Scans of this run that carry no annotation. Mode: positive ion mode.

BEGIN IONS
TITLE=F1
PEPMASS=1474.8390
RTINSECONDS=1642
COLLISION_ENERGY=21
155.9230 86
216.1515 90
249.2481 83
262.0197 97
266.7585 83
274.9251 90
296.2771 100
1176.5398 100
END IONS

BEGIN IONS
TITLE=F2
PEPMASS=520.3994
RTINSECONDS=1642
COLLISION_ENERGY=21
178.9545 84
186.0275 79
215.1677 83
244.7227 93
353.7803 100
454.8110 84
END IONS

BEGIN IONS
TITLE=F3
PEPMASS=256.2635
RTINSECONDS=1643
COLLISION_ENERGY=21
194.0093 3
256.2633 100
END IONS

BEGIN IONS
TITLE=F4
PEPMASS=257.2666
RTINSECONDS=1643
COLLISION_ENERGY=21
72.0528 1
76.0734 1
118.8451 1
195.0119 1
257.2668 100
END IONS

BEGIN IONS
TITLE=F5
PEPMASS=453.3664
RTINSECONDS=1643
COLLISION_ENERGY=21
60.0808 100
61.0843 30
66.0217 18
115.1077 21
115.9117 18
339.1246 21
428.6712 18
END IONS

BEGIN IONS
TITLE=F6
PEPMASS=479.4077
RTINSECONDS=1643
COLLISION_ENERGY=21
71.0855 4
88.1121 100
89.1154 24
105.8576 3
392.2888 4
END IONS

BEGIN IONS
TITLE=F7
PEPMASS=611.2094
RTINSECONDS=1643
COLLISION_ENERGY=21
118.8750 9
134.0749 9
227.0817 10
343.7808 9
355.0697 28
356.0706 35
408.7722 10
413.2655 100
468.8871 10
483.3421 10
513.4751 9
END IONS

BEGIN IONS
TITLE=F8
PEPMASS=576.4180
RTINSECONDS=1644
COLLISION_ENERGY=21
68.0944 18
79.0073 12
88.1120 100
113.0467 16
139.1062 16
164.9937 19
223.9682 17
254.7214 15
256.9754 15
495.7248 17
565.8499 16
576.4168 41
END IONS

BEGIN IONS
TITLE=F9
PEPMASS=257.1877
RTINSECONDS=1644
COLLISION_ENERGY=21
195.0124 4
229.1735 2
257.1877 100
END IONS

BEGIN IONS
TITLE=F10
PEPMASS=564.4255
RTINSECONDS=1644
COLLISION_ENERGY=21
60.7728 70
68.3158 91
76.7273 82
81.4721 86
115.1838 84
156.6196 78
166.9717 84
364.0619 100
END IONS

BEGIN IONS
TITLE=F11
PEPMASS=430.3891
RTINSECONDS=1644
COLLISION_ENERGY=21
56.0071 7
60.0807 69
82.9775 7
109.0462 7
131.9506 8
157.1293 7
158.9639 100
311.2932 7
430.3883 37
END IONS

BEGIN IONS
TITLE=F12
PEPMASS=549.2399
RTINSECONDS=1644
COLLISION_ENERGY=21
115.9893 25
241.7426 22
341.8250 25
413.2656 100
441.0502 25
END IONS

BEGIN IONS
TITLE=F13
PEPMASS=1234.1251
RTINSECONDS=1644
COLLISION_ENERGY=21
145.8318 24
203.0853 100
311.0878 22
315.0430 22
329.2986 22
335.0176 24
620.0618 21
742.7156 23
795.6042 26
827.9521 23
1031.4536 21
END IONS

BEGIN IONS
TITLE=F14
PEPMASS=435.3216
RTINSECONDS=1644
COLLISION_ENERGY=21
85.0419 80
135.9920 75
136.0979 74
149.0239 85
164.9208 100
223.9494 77
272.8839 89
284.2841 80
412.0703 84
END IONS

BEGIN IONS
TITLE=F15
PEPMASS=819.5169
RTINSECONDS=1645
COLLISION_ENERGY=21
117.1352 16
189.2153 13
203.0850 59
296.2461 14
383.1317 15
411.1974 14
429.2393 100
624.7787 14
END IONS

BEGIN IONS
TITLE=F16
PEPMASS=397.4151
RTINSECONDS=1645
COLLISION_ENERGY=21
53.0158 100
64.0789 93
109.1323 83
220.8139 97
END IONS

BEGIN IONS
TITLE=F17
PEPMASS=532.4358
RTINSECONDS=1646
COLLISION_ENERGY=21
69.0218 11
95.1277 12
100.1316 12
115.9558 14
142.1227 100
185.7989 13
282.9218 11
338.2417 13
413.2653 46
489.0959 14
518.4499 12
END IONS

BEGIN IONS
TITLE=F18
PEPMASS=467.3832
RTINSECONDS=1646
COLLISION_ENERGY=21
74.0965 100
149.9686 25
162.9074 28
234.1466 28
236.1059 28
END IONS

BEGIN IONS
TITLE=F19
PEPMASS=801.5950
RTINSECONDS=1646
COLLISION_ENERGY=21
95.5239 26
121.7538 24
129.5820 30
144.6677 28
172.3411 28
228.3423 28
279.0878 26
411.2503 63
413.2671 100
END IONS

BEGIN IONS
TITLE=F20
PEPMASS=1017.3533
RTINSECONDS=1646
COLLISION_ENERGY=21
203.0852 100
409.8253 16
658.4344 16
715.6375 16
END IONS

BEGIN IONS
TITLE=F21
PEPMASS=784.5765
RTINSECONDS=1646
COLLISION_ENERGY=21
184.0734 28
193.1398 22
393.2986 100
394.3017 94
413.2644 43
414.2706 56
496.0272 21
557.1949 23
622.4127 19
646.7317 22
784.5868 47
END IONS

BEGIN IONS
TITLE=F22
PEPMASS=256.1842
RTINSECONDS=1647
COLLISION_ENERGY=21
194.0093 6
256.1841 100
END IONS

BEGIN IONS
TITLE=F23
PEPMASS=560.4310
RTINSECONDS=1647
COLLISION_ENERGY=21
158.9640 62
170.1541 51
181.0000 15
184.9461 15
203.0849 100
310.6918 16
336.3820 16
353.2121 14
413.2637 21
424.8980 20
END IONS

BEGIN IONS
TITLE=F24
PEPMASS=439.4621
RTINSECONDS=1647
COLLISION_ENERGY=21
74.0036 82
78.0233 89
291.2377 81
361.7097 100
END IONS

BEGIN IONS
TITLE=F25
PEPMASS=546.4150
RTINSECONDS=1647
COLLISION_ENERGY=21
104.8526 16
156.1382 100
END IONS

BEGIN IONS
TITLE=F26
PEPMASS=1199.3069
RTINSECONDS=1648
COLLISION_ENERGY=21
193.0717 97
242.9114 100
278.3362 92
376.2652 87
387.1259 93
433.7458 93
848.1663 98
END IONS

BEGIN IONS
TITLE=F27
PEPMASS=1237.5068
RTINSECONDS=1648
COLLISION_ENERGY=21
275.8904 85
318.0643 100
792.0504 98
838.2406 92
END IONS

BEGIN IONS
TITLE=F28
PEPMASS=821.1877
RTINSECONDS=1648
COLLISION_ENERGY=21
105.9757 26
129.0112 21
131.1491 20
202.8186 19
326.8958 20
413.2648 100
413.9860 20
429.2396 50
430.2428 48
430.9119 31
431.2372 22
596.9356 22
607.9323 21
719.2338 24
734.7944 21
END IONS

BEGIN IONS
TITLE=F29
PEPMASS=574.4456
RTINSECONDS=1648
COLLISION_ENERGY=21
66.6165 66
92.3391 65
110.4961 64
111.3574 65
111.4363 65
156.3103 70
174.6335 63
175.8044 67
184.1693 100
END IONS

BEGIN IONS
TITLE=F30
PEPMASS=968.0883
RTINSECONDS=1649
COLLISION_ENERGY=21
278.2462 87
351.2483 100
381.7572 88
610.1241 88
END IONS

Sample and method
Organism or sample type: Homo sapiens; human cytomegalovirus
Instrument: Thermo Orbitrap Exploris 240
Study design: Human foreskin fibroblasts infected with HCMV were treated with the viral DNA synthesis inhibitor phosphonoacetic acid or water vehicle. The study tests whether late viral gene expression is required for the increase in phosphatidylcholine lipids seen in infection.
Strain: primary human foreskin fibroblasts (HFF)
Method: positive mode, reversed phase C18
Material: cultured primary fibroblast cells
Treatment: HCMV infection with vehicle (water)
Time: 72 hours post infection
Project: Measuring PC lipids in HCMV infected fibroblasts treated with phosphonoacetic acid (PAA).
